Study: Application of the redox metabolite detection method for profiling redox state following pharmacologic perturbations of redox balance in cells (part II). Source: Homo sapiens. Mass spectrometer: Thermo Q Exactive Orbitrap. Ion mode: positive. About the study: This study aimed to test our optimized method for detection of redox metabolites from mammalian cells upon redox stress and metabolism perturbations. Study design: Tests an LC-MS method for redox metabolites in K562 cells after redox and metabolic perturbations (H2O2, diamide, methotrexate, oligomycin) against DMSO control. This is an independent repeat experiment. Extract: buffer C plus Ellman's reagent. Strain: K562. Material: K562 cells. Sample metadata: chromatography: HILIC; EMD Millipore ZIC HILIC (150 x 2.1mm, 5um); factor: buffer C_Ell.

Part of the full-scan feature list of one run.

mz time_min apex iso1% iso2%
250.843 19.79 8.4e4 - -
236.837 19.79 6.8e4 - -
646.654 19.79 6.5e4 - -
757.600 19.79 5.7e4 - -
818.566 19.79 5.0e4 - -
595.677 19.79 4.6e4 - -
176.884 19.82 2.0e5 - -
178.879 19.82 1.9e5 - -
714.610 19.82 1.7e5 - -
640.698 19.82 1.7e5 - -
554.653 19.82 1.5e5 - -
776.610 19.82 1.5e5 - -
716.609 19.82 1.4e5 - -
508.665 19.82 1.4e5 - -
592.609 19.82 1.0e5 - -
852.522 19.82 1.0e5 - -
254.864 19.82 8.9e4 - -
510.663 19.82 7.9e4 - -
374.749 19.82 6.8e4 - -
212.852 19.82 6.6e4 - -
876.568 19.82 6.3e4 - -
688.645 19.82 6.1e4 - -
774.547 19.82 5.8e4 - -
762.635 19.82 5.6e4 - -
176.813 19.82 5.5e4 - -
250.807 19.82 5.3e4 - -
642.697 19.82 5.0e4 - -
707.622 19.82 4.9e4 66 -
618.653 19.82 4.9e4 - -
756.601 19.82 4.6e4 - -
243.980 19.86 4.3e5 - -
614.654 19.86 2.6e5 - -
198.923 19.86 1.9e5 - -
252.048 19.86 1.7e5 - -
652.611 19.86 1.6e5 - -
277.094 19.86 1.5e5 - -
232.040 19.86 1.5e5 - -
752.566 19.86 1.3e5 - -
754.565 19.86 1.1e5 - -
854.521 19.86 1.0e5 - -
654.609 19.86 9.6e4 - -
878.566 19.86 7.6e4 - -
534.676 19.86 7.5e4 - -
914.525 19.86 7.0e4 - -
815.567 19.86 6.1e4 - -
596.677 19.86 6.0e4 - -
657.645 19.86 5.9e4 - -
606.667 19.86 5.7e4 - -
665.632 19.86 5.1e4 - -
677.655 19.86 5.1e4 - -
790.521 19.86 5.0e4 - -
765.587 19.86 4.9e4 - -
421.173 19.86 4.9e4 - -
198.899 19.86 4.8e4 - -
588.690 19.86 4.6e4 - -
172.919 19.90 1.1e5 - -
288.006 19.90 5.9e4 - -
726.600 19.90 5.5e4 - -
807.578 19.90 4.6e4 - -
146.159 19.93 5.2e4 - -
526.690 20.01 7.4e4 - -
222.108 20.01 6.9e4 - -
545.667 20.01 5.3e4 - -
699.635 20.01 4.8e4 - -
476.718 20.04 7.6e4 - -
520.708 20.04 5.8e4 - -
558.663 20.08 8.6e4 - -
482.751 20.11 6.5e4 - -
340.804 20.11 6.1e4 - -
544.752 20.11 5.4e4 - -
478.715 20.11 4.7e4 - -
582.707 20.11 4.7e4 - -
422.749 20.11 4.6e4 - -
542.690 20.15 5.8e4 - -
382.795 20.19 9.9e4 - -
320.836 20.19 5.2e4 - -
234.833 20.19 5.1e4 - -
282.839 20.22 4.2e5 - -
284.837 20.22 1.0e5 - -
710.076 20.22 7.9e4 - -
316.814 20.22 7.1e4 - -
460.744 20.22 6.1e4 - -
356.806 20.22 5.4e4 - -
290.799 20.22 5.4e4 - -
526.716 20.22 5.3e4 - -
144.927 20.26 1.0e6 - -
200.894 20.26 2.1e5 - -
146.159 20.26 6.3e4 - -
444.770 20.26 5.7e4 - -
438.751 20.26 5.4e4 - -
366.821 20.26 5.3e4 - -
322.831 20.30 1.9e5 - -
404.777 20.30 1.1e5 - -
234.869 20.30 1.0e5 - -
300.840 20.30 8.1e4 - -
238.891 20.30 6.6e4 - -
274.826 20.30 5.3e4 - -
212.912 20.30 5.2e4 - -
266.865 20.33 3.2e5 - -
306.857 20.33 1.3e5 - -
